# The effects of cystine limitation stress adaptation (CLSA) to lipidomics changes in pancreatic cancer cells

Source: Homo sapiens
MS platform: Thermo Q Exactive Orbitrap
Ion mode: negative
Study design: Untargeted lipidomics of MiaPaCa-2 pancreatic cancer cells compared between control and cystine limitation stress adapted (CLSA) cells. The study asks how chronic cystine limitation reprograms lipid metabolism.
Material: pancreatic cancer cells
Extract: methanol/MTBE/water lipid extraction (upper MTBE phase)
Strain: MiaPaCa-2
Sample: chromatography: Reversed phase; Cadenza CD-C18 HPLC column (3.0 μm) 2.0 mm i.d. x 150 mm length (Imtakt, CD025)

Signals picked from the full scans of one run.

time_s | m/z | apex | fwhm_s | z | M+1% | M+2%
1496 | 363.130 | 6.3e4 | 44 | - | - | -
1499 | 806.603 | 3.6e5 | 22 | 1 | 74 | -
1499 | 259.001 | 3.3e5 | 242 | - | - | -
1499 | 684.594 | 3.3e5 | 16 | - | - | -
1499 | 828.601 | 3.2e5 | 12 | - | - | -
1499 | 722.634 | 9.2e4 | 28 | - | - | -
1499 | 383.015 | 8.8e4 | 60 | - | - | -
1499 | 417.018 | 6.5e4 | 38 | - | - | -
1499 | 519.027 | 6.1e4 | 63 | - | - | -
1499 | 301.012 | 5.5e4 | 50 | - | - | -
1502 | 940.709 | 4.6e5 | 19 | 1 | 47 | -
1502 | 806.693 | 2.7e5 | 26 | 1 | 62 | -
1502 | 826.599 | 2.5e5 | 16 | 1 | 68 | -
1502 | 162.983 | 1.9e5 | 116 | - | - | -
1502 | 185.119 | 1.3e5 | 94 | - | - | -
1502 | 152.036 | 1.2e5 | 44 | - | - | -
1502 | 435.224 | 6.7e4 | 82 | - | - | -
1505 | 730.580 | 4.9e5 | 12 | - | - | -
1505 | 735.631 | 2.5e5 | 16 | - | - | -
1505 | 477.198 | 1.1e5 | 68 | - | - | -
1505 | 419.033 | 1.0e5 | 87 | - | - | -
1505 | 878.661 | 1.0e5 | 22 | - | - | -
1505 | 307.140 | 9.9e4 | 22 | - | - | -
1505 | 351.009 | 9.1e4 | 91 | - | - | -
1505 | 231.124 | 8.9e4 | 28 | - | - | -
1505 | 317.023 | 8.8e4 | 26 | - | - | -
1505 | 956.665 | 8.3e4 | 16 | - | - | -
1505 | 358.995 | 7.0e4 | 29 | - | - | -
1505 | 349.187 | 6.3e4 | 45 | - | - | -
1508 | 858.630 | 2.4e5 | 13 | - | - | -
1508 | 860.676 | 1.8e5 | 19 | - | - | -
1508 | 423.008 | 1.2e5 | 158 | - | - | -
1508 | 245.067 | 9.9e4 | 19 | - | - | -
1508 | 535.240 | 9.7e4 | 26 | - | - | -
1508 | 369.036 | 9.5e4 | 211 | - | - | -
1508 | 420.197 | 8.7e4 | 73 | - | - | -
1508 | 433.049 | 8.0e4 | 60 | - | - | -
1508 | 269.140 | 7.3e4 | 60 | - | - | -
1508 | 242.177 | 7.3e4 | 79 | - | - | -
1508 | 247.001 | 6.1e4 | 32 | - | - | -
1512 | 698.635 | 2.6e5 | 13 | - | - | -
1512 | 333.120 | 2.5e5 | 119 | - | - | -
1512 | 377.146 | 2.0e5 | 134 | - | - | -
1512 | 431.230 | 9.2e4 | 73 | - | - | -
1512 | 593.283 | 8.9e4 | 51 | - | - | -
1512 | 375.130 | 8.8e4 | 141 | - | - | -
1512 | 319.039 | 8.6e4 | 80 | - | - | -
1512 | 1191.786 | 7.9e4 | 19 | - | - | -
1512 | 362.154 | 7.8e4 | 29 | - | - | -
1512 | 517.229 | 7.0e4 | 22 | - | - | -
1515 | 894.627 | 5.6e5 | 12 | 1 | 52 | -
1515 | 335.135 | 1.7e5 | 38 | - | - | -
1515 | 1165.771 | 1.4e5 | 22 | 1 | 73 | -
1515 | 263.114 | 1.4e5 | 112 | - | - | -
1515 | 289.093 | 1.4e5 | 22 | - | - | -
1518 | 766.662 | 4.6e5 | 16 | 1 | 47 | -
1518 | 953.702 | 3.5e5 | 12 | 1 | 56 | -
1518 | 620.597 | 3.3e5 | 12 | - | - | -
1518 | 780.587 | 2.5e5 | 9 | - | - | -
1518 | 794.656 | 1.0e5 | 12 | - | - | -
1518 | 332.923 | 5.2e4 | 19 | - | - | -
1521 | 656.578 | 6.0e5 | 12 | - | - | -
1521 | 732.595 | 4.4e5 | 19 | 1 | 58 | -
1521 | 1139.757 | 2.0e5 | 12 | - | - | -
1524 | 862.661 | 1.9e5 | 22 | - | - | -
1524 | 229.145 | 1.9e5 | 25 | - | - | -
1524 | 379.162 | 1.4e5 | 142 | - | - | -
1524 | 327.146 | 8.5e4 | 35 | - | - | -
1524 | 150.057 | 8.3e4 | 45 | - | - | -
1524 | 376.170 | 8.2e4 | 41 | - | - | -
1524 | 533.224 | 7.8e4 | 22 | - | - | -
1527 | 403.198 | 2.6e5 | 93 | - | - | -
1527 | 319.140 | 2.5e5 | 132 | - | - | -
1527 | 417.177 | 2.1e5 | 44 | - | - | -
1527 | 519.245 | 1.2e5 | 45 | - | - | -
1527 | 377.182 | 1.0e5 | 22 | - | - | -
1527 | 464.222 | 8.9e4 | 35 | - | - | -
1527 | 429.213 | 8.2e4 | 29 | - | - | -
1527 | 577.289 | 8.2e4 | 32 | - | - | -
1530 | 898.660 | 6.0e5 | 13 | 1 | 27 | -
1530 | 899.701 | 4.4e5 | 10 | - | - | -
1530 | 872.684 | 2.2e5 | 31 | - | - | -
1530 | 474.880 | 2.0e5 | 341 | - | - | -
1530 | 696.618 | 1.9e5 | 28 | - | - | -
1530 | 321.120 | 1.7e5 | 73 | - | - | -
1530 | 305.023 | 1.5e5 | 157 | - | - | -
1530 | 473.283 | 1.4e5 | 16 | - | - | -
1530 | 387.167 | 1.4e5 | 22 | - | - | -
1530 | 423.188 | 1.1e5 | 89 | - | - | -
1530 | 274.138 | 1.0e5 | 41 | - | - | -
1530 | 301.093 | 5.2e4 | 21 | - | - | -
1534 | 868.611 | 3.3e5 | 12 | - | - | -
1534 | 287.114 | 2.5e5 | 207 | - | - | -
1534 | 337.030 | 2.0e5 | 66 | - | - | -
1534 | 445.209 | 1.2e5 | 53 | - | - | -
1537 | 799.664 | 5.3e5 | 12 | - | - | -
1537 | 876.687 | 3.5e5 | 12 | - | - | -
1537 | 273.017 | 2.2e5 | 174 | - | - | -
1537 | 180.990 | 1.7e5 | 12 | - | - | -
1537 | 329.125 | 1.5e5 | 22 | - | - | -
1537 | 243.160 | 1.4e5 | 51 | - | - | -
1537 | 291.109 | 7.0e4 | 29 | - | - | -
1537 | 216.014 | 6.0e4 | 79 | - | - | -
1539 | 863.663 | 3.8e5 | 9 | - | - | -
1539 | 283.119 | 1.4e5 | 31 | - | - | -
1539 | 141.057 | 1.4e5 | 9 | - | - | -
1539 | 461.240 | 1.4e5 | 51 | - | - | -
1539 | 158.083 | 1.3e5 | 90 | - | - | -
1539 | 227.130 | 1.3e5 | 29 | - | - | -
1539 | 501.036 | 7.4e4 | 83 | - | - | -
1539 | 794.956 | 6.8e4 | 60 | - | - | -
1543 | 247.083 | 3.2e5 | 248 | - | - | -
1543 | 355.020 | 1.9e5 | 74 | - | - | -
1543 | 772.628 | 1.8e5 | 10 | - | - | -
1543 | 349.151 | 1.6e5 | 37 | - | - | -
1543 | 321.156 | 1.1e5 | 53 | - | - | -
1543 | 187.135 | 1.0e5 | 50 | - | - | -
1543 | 365.146 | 9.2e4 | 53 | - | - | -
1543 | 271.001 | 9.0e4 | 69 | - | - | -
1543 | 521.225 | 5.4e4 | 41 | - | - | -
1546 | 992.670 | 4.6e5 | 12 | - | - | -
1546 | 922.406 | 3.9e5 | 12 | - | - | -
1546 | 291.008 | 2.6e5 | 240 | - | - | -
1546 | 333.018 | 9.6e4 | 127 | - | - | -
1546 | 898.701 | 9.3e4 | 22 | - | - | -
1546 | 285.207 | 8.0e4 | 70 | - | - | -
1546 | 301.012 | 7.6e4 | 32 | - | - | -
1546 | 551.032 | 5.8e4 | 38 | - | - | -
1546 | 255.160 | 5.4e4 | 47 | - | - | -
1549 | 323.014 | 2.7e5 | 131 | - | - | -
1549 | 704.660 | 2.3e5 | 12 | - | - | -
1549 | 226.995 | 2.1e5 | 53 | - | - | -
1549 | 199.062 | 1.7e5 | 15 | - | - | -
1549 | 271.192 | 7.1e4 | 47 | - | - | -
1549 | 219.088 | 6.1e4 | 19 | - | - | -
1552 | 1194.813 | 3.8e5 | 12 | - | - | -
1552 | 810.643 | 2.1e5 | 15 | - | - | -
1552 | 487.021 | 9.3e4 | 31 | - | - | -
1552 | 159.980 | 8.9e4 | 45 | - | - | -
1552 | 383.015 | 8.5e4 | 15 | - | - | -
1552 | 199.135 | 7.5e4 | 76 | - | - | -
1555 | 659.541 | 3.8e5 | 9 | - | - | -
1555 | 846.629 | 2.8e5 | 12 | - | - | -
1555 | 942.686 | 1.2e5 | 12 | 1 | 59 | -
1555 | 219.103 | 8.9e4 | 53 | - | - | -
1555 | 230.029 | 8.7e4 | 19 | - | - | -
1555 | 165.020 | 8.3e4 | 73 | - | - | -
1555 | 844.954 | 8.1e4 | 32 | - | - | -
1555 | 283.192 | 7.4e4 | 99 | - | - | -
1558 | 852.656 | 3.1e5 | 12 | - | - | -
1558 | 986.763 | 1.6e5 | 22 | - | - | -
1558 | 264.935 | 1.1e5 | 16 | - | - | -
1558 | 226.967 | 1.0e5 | 19 | - | - | -
1558 | 242.944 | 9.2e4 | 32 | - | - | -
1558 | 287.033 | 8.7e4 | 22 | - | - | -
1558 | 401.043 | 7.0e4 | 73 | - | - | -
1558 | 241.034 | 6.8e4 | 32 | - | - | -
1558 | 431.156 | 6.8e4 | 13 | - | - | -
1558 | 307.140 | 6.7e4 | 26 | - | - | -
1558 | 189.041 | 6.7e4 | 38 | - | - | -
1558 | 242.177 | 6.2e4 | 32 | - | - | -
1558 | 473.283 | 6.1e4 | 32 | - | - | -
1558 | 565.252 | 5.7e4 | 20 | - | - | -
1558 | 577.288 | 5.2e4 | 25 | - | - | -
1561 | 384.936 | 2.1e5 | 34 | - | - | -
1561 | 190.015 | 9.7e4 | 60 | - | - | -
1561 | 988.780 | 9.4e4 | 20 | - | - | -
1561 | 477.198 | 8.7e4 | 26 | - | - | -
1561 | 260.122 | 6.2e4 | 60 | - | - | -
1561 | 485.024 | 5.7e4 | 29 | - | - | -
1561 | 255.233 | 5.7e4 | 22 | - | - | -
1561 | 367.021 | 5.3e4 | 26 | - | - | -
1561 | 238.932 | 5.3e4 | 30 | - | - | -
1561 | 503.250 | 5.1e4 | 29 | - | - | -
1565 | 812.659 | 4.0e5 | 13 | 1 | 55 | -
1565 | 784.628 | 2.6e5 | 17 | 1 | 54 | -
1565 | 144.924 | 2.0e5 | 44 | - | - | -
1565 | 459.224 | 7.0e4 | 29 | - | - | -
1565 | 331.177 | 6.5e4 | 76 | - | - | -
1565 | 227.055 | 5.9e4 | 60 | - | - | -
1565 | 407.157 | 5.9e4 | 19 | - | - | -
1565 | 153.104 | 5.8e4 | 78 | - | - | -
1565 | 399.027 | 5.8e4 | 26 | - | - | -
1565 | 489.235 | 5.8e4 | 62 | - | - | -
1565 | 301.166 | 5.6e4 | 17 | - | - | -
1565 | 830.595 | 5.6e4 | 25 | - | - | -
1565 | 225.077 | 5.5e4 | 62 | - | - | -
1565 | 353.025 | 5.5e4 | 20 | - | - | -
1565 | 336.993 | 5.4e4 | 19 | - | - | -
1565 | 463.182 | 5.3e4 | 30 | - | - | -
1565 | 436.191 | 5.3e4 | 26 | - | - | -
1565 | 419.156 | 5.3e4 | 25 | - | - | -
1568 | 861.713 | 5.2e5 | 13 | 1 | 56 | -
1568 | 243.197 | 8.2e4 | 120 | - | - | -
1568 | 287.150 | 6.9e4 | 79 | - | - | -
1568 | 553.250 | 6.0e4 | 29 | - | - | -
1568 | 393.177 | 5.9e4 | 60 | - | - | -
1568 | 192.990 | 5.3e4 | 30 | - | - | -
1571 | 941.703 | 1.6e5 | 20 | - | - | -
1571 | 213.039 | 1.1e5 | 50 | - | - | -
